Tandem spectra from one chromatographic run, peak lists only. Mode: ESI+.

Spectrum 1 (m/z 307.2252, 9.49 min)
91.934   5
123.121   5
159.050   4
163.030   6
185.167   6
191.102   4
224.027   5
228.148   5
237.076   4
260.892   4
263.877   4
269.893   4
305.163   18
307.223   100

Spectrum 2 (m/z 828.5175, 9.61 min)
226.952   9
239.232   6
276.204   5
288.931   10
339.164   9
356.902   6
392.274   6
431.222   10
459.226   12
460.224   11
587.458   6
641.387   6
703.407   7
828.511   100

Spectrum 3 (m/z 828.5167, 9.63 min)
158.967   2
165.129   2
226.951   6
313.268   4
339.169   6
340.168   3
341.170   2
392.275   13
393.280   3
459.229   5
460.225   3
477.243   3
641.386   4
828.513   100

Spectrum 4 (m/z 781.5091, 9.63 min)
282.283   17
469.278   28
541.302   18
555.327   13
566.521   13
584.535   13
597.361   13
602.526   33
603.534   21
693.419   21
694.426   19
779.518   15
779.571   19
781.508   100

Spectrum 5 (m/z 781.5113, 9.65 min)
185.043   5
301.090   5
469.278   14
541.298   8
584.522   5
602.536   22
603.541   13
693.418   27
694.421   8
763.496   10
764.505   6
778.564   7
779.567   7
781.510   100

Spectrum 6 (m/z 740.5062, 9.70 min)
171.038   9
200.952   10
203.985   7
285.243   20
339.146   8
400.290   8
479.379   10
493.171   9
579.460   12
592.440   11
594.484   10
651.492   20
737.509   11
740.502   100

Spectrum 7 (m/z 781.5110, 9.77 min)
425.186   10
430.914   9
447.295   8
469.274   15
470.275   10
584.512   13
602.528   11
603.547   8
653.384   50
654.386   29
655.402   8
693.424   17
763.484   9
781.504   100

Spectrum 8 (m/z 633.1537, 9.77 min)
158.966   51
226.950   66
362.926   53
430.913   45
459.213   38
473.236   28
503.245   27
550.294   41
559.271   99
564.391   25
585.374   33
619.298   42
631.414   60
633.154   100

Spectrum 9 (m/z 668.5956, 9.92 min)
421.237   43
435.267   43
465.223   45
504.258   59
521.285   55
549.295   70
566.286   78
567.285   58
593.275   41
599.422   56
601.183   45
649.303   45
665.421   40
668.589   100

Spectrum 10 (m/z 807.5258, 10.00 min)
301.089   13
313.275   5
373.108   15
385.182   8
457.206   5
497.308   18
556.323   6
569.326   14
588.308   6
639.417   8
640.407   5
672.401   9
789.513   11
807.521   100

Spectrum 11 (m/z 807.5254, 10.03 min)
185.043   7
301.089   6
373.107   11
385.181   8
497.310   19
498.310   7
569.327   13
570.334   6
640.417   7
669.406   6
672.405   6
680.434   6
789.503   13
807.522   100

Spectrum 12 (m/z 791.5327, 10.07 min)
216.927   9
313.272   14
341.267   8
373.184   12
430.919   13
467.369   18
498.316   20
535.289   15
707.421   9
708.448   10
721.471   10
757.605   9
789.591   9
791.529   100

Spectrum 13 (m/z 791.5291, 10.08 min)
133.102   7
226.953   12
229.148   11
259.137   9
314.280   13
467.373   19
469.375   9
476.337   10
497.307   38
535.288   14
570.362   8
611.406   8
738.469   7
791.527   100

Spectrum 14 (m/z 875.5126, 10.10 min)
259.081   25
269.103   21
281.057   34
299.071   23
337.174   20
497.312   24
537.304   26
551.281   100
681.428   29
721.456   33
807.531   85
808.528   33
829.508   69
830.516   19

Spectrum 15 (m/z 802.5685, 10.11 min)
239.237   16
313.272   22
497.309   70
569.333   19
639.406   14
669.465   12
679.441   17
681.421   77
682.419   27
721.452   87
722.456   19
761.481   100
762.492   18
789.508   34

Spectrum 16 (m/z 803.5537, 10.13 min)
301.140   17
313.270   15
413.265   100
414.268   34
497.309   60
498.317   22
569.330   29
625.399   16
681.416   85
682.417   26
721.446   36
761.481   80
762.485   22
789.511   20

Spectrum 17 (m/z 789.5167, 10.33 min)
129.052   10
199.154   8
220.931   8
226.953   12
312.118   8
313.277   12
422.208   9
497.307   29
498.312   11
533.282   17
534.265   9
719.463   13
785.517   11
789.515   100

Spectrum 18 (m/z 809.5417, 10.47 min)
185.043   7
301.085   17
373.107   7
497.303   20
569.330   12
570.329   11
679.442   8
721.448   28
722.450   16
723.446   9
791.523   15
793.532   8
807.512   14
809.537   100

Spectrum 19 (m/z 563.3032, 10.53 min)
158.965   21
226.952   12
294.943   9
362.923   15
430.916   9
433.201   12
433.231   13
434.252   12
435.244   13
447.213   14
517.255   9
535.282   11
536.292   15
563.300   100

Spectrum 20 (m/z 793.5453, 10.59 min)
158.965   9
320.862   9
441.296   8
497.311   17
499.323   8
565.364   8
586.292   8
592.809   14
592.840   11
660.779   11
685.424   8
728.785   8
791.514   14
793.545   100

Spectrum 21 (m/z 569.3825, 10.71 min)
158.962   49
226.949   100
291.161   10
294.936   35
301.170   10
362.925   48
364.937   10
430.912   26
431.908   16
469.366   13
505.386   10
555.460   10
567.474   15
569.375   73

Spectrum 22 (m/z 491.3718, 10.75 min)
149.051   20
216.923   31
226.949   22
243.295   22
268.183   18
270.329   32
291.155   18
293.210   19
309.203   18
310.836   37
403.279   48
405.253   27
489.299   33
491.366   100

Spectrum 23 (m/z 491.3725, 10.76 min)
226.953   27
242.285   35
261.182   25
279.197   26
287.159   29
288.820   30
293.207   24
310.756   26
334.706   24
338.064   25
392.285   32
403.281   35
451.789   25
491.369   100

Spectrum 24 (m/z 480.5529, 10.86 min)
242.287   7
348.109   8
353.915   7
374.693   10
382.264   7
411.123   7
413.269   7
432.808   7
441.297   100
442.303   48
442.455   7
443.302   25
447.292   7
480.546   44

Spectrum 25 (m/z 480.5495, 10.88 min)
142.137   5
154.089   5
196.098   5
236.982   5
256.296   4
265.036   5
344.964   4
426.731   5
440.353   4
441.298   100
442.300   22
443.299   8
478.298   4
480.548   21

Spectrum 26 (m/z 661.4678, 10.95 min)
193.135   11
226.952   14
236.144   9
263.167   9
307.189   16
377.265   26
396.212   9
403.252   11
405.264   19
524.830   10
547.393   15
548.391   16
659.484   11
661.465   100

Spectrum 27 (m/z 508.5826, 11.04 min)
124.077   9
219.109   10
226.949   15
243.941   10
270.324   9
420.845   9
429.922   10
440.148   10
440.360   9
441.296   31
442.300   29
469.794   10
489.346   9
508.579   100

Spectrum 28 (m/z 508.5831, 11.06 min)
107.962   10
158.968   10
195.133   11
226.952   12
270.241   9
270.316   9
278.220   9
390.698   12
416.453   9
441.299   31
442.306   16
505.331   12
506.338   9
508.582   100

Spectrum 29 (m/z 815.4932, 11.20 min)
226.950   12
469.274   16
520.309   5
678.430   6
747.501   100
747.597   7
748.502   25
749.499   20
750.503   5
769.478   8
811.549   6
812.538   6
812.691   5
813.554   5

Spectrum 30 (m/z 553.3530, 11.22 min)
154.123   5
226.948   5
235.180   6
279.180   5
313.751   5
441.214   13
455.343   6
497.278   100
498.281   42
499.277   17
509.734   5
520.331   5
550.616   7
550.738   5

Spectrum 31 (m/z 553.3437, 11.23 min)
226.944   5
347.262   4
385.159   3
441.217   13
441.286   5
442.220   4
497.278   100
497.531   3
498.282   38
499.282   11
550.631   3
551.049   3
551.632   3
553.350   6

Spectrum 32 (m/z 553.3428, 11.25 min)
216.927   7
284.906   7
441.208   8
441.298   11
442.212   7
497.280   100
498.281   34
499.252   11
499.292   12
526.380   6
550.628   11
551.593   8
551.629   8
553.348   9

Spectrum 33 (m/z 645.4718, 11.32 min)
226.954   10
407.275   18
518.399   18
519.372   17
520.366   12
559.394   42
560.398   19
561.401   10
599.424   34
600.435   18
627.456   22
628.456   8
642.457   9
645.470   100

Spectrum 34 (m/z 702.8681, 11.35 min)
149.027   13
158.963   19
226.951   100
227.955   25
235.129   33
294.935   28
362.924   31
430.915   94
432.891   13
498.900   36
566.896   34
632.528   21
634.876   14
669.460   16

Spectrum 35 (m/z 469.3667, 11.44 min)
123.121   8
200.955   10
226.954   9
228.760   9
264.928   8
277.036   9
335.160   9
348.771   14
406.203   10
466.536   32
466.827   11
467.302   9
467.530   29
469.364   100

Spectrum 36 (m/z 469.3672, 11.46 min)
136.055   6
144.015   6
226.945   6
263.157   6
417.070   6
433.530   6
440.704   8
464.084   5
466.303   7
466.536   10
467.116   5
467.530   18
467.796   6
469.364   100

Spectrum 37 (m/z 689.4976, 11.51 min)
158.961   16
216.923   15
226.948   35
307.185   23
343.221   15
403.244   39
433.290   16
519.357   19
547.399   26
621.476   22
685.429   17
686.437   28
687.435   21
689.494   100

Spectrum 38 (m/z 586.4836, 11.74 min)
158.962   11
226.951   9
243.951   7
279.191   17
280.196   9
290.181   7
321.003   7
460.882   6
491.062   7
522.391   6
583.419   8
584.349   10
584.438   7
586.481   100

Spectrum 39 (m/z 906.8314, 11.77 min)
156.995   10
158.961   19
171.121   11
226.950   100
362.921   12
430.913   13
441.334   10
520.243   12
575.261   11
634.875   18
702.867   14
770.864   13
903.566   12
904.566   11

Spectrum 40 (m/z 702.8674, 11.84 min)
158.964   46
226.950   100
227.955   12
235.136   10
362.925   44
386.270   10
430.912   98
498.897   13
566.898   20
577.306   10
613.465   10
622.395   9
634.882   16
636.429   12

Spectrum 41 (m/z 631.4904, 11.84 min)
158.961   44
226.948   100
292.965   11
294.942   20
315.000   12
362.927   50
430.913   58
431.910   15
494.578   10
498.895   12
627.479   11
628.458   12
629.468   10
631.487   59

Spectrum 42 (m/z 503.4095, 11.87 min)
174.008   6
197.905   6
226.951   13
252.164   6
277.181   7
289.320   6
303.063   6
320.860   9
367.180   7
388.838   7
459.387   6
500.512   6
501.339   26
503.409   100

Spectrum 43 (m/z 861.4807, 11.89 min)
226.951   25
309.129   16
316.169   9
362.921   12
420.941   9
427.331   10
430.918   11
441.297   19
442.295   21
498.887   9
660.428   13
825.475   9
859.707   11
861.476   100

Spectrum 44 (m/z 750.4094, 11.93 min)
180.041   4
226.952   12
334.074   4
555.365   4
693.354   12
694.365   6
695.056   4
709.383   100
710.385   65
711.379   61
712.383   31
747.843   6
747.887   5
748.845   5

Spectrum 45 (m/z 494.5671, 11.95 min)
120.841   2
158.958   4
194.870   2
223.131   2
226.950   13
270.319   3
328.185   2
362.927   3
425.121   2
430.923   2
453.781   2
459.301   2
492.551   3
494.565   100

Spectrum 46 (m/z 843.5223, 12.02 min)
226.949   11
387.376   5
497.312   7
498.308   5
537.300   5
559.277   6
566.884   8
775.534   100
776.535   52
777.540   23
797.515   8
798.529   7
840.580   6
841.695   7

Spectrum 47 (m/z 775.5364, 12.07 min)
226.951   18
301.172   7
362.928   9
417.016   7
441.297   6
473.075   11
497.312   19
498.322   8
498.900   6
500.899   7
519.295   16
569.388   7
773.364   22
775.535   100

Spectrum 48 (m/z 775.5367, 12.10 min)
158.965   13
226.951   26
227.955   7
345.164   7
362.930   9
417.010   9
497.310   23
498.308   16
519.298   7
642.127   6
771.586   7
772.857   10
773.355   19
775.535   100

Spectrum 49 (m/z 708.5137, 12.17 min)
365.100   9
437.356   12
439.411   23
440.417   11
495.498   100
496.505   24
497.516   10
551.587   43
552.587   16
553.597   14
607.680   30
608.678   11
663.768   80
664.770   48

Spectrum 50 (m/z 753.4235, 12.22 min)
159.042   14
227.062   33
363.107   14
475.559   12
685.773   70
686.772   28
687.780   13
709.726   100
710.732   82
710.801   13
711.729   67
711.807   11
712.737   35
713.731   15

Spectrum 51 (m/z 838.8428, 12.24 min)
159.002   20
227.007   100
228.010   13
296.020   9
363.014   31
431.017   23
499.021   11
567.029   28
568.035   23
569.514   11
635.041   11
703.039   19
771.040   26
773.489   10

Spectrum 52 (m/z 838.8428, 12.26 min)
158.962   24
176.123   13
226.951   100
351.981   9
362.926   23
430.910   27
498.888   12
566.890   31
634.877   17
702.859   36
703.901   12
704.852   9
770.842   18
834.711   9

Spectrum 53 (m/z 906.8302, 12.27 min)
158.967   11
226.950   100
294.932   10
362.923   26
430.907   20
492.213   13
498.904   14
566.882   16
634.879   29
702.855   16
704.876   12
770.842   22
903.548   23
904.582   15

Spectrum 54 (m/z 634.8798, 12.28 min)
159.002   62
197.064   12
227.006   97
295.016   15
362.391   9
363.014   100
364.018   22
431.017   82
432.020   14
433.019   12
499.022   24
564.623   12
599.042   8
632.594   11

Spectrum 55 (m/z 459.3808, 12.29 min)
159.003   72
205.939   67
213.934   32
227.012   94
255.034   33
279.259   64
324.306   41
360.423   39
420.409   29
427.365   42
457.423   100

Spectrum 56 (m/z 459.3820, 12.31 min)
159.042   85
163.074   29
166.172   29
227.061   100
243.074   28
279.327   59
280.340   27
300.066   29
378.259   28
419.184   26
423.983   36
456.523   35
456.557   28
457.527   58

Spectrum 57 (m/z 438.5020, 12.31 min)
301.317   100
371.338   45
371.371   52
372.346   52
381.372   63
389.112   58
391.377   64
436.417   73

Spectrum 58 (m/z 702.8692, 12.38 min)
158.962   75
226.949   100
306.073   10
316.948   11
362.923   51
430.914   91
431.917   12
432.913   16
498.899   29
563.840   11
566.877   27
567.885   12
619.486   15
635.878   12

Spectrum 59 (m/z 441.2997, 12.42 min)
135.035   62
184.843   67
189.207   67
229.020   70
315.225   74
336.233   87
358.238   59
363.020   62
371.248   80
372.245   87
400.061   62
405.342   61
406.819   100
438.376   92

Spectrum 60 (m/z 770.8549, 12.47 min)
158.962   35
226.949   100
227.951   12
294.943   9
346.016   8
362.924   45
430.913   35
472.349   8
498.898   33
500.899   8
566.888   36
632.429   8
634.872   22
702.853   8

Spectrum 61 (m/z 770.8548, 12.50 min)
158.965   28
159.975   7
162.110   7
226.951   100
227.955   11
362.923   16
377.880   7
430.915   32
440.157   7
498.903   16
566.890   15
634.881   15
702.876   7
727.490   7

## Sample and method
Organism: Cyanobacteria
MS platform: maXis
Preparation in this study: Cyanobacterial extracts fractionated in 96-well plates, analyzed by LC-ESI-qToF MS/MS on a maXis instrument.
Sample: method: LC-ESI-qToF MS/MS, maXis
Dataset: Cyanobacteria
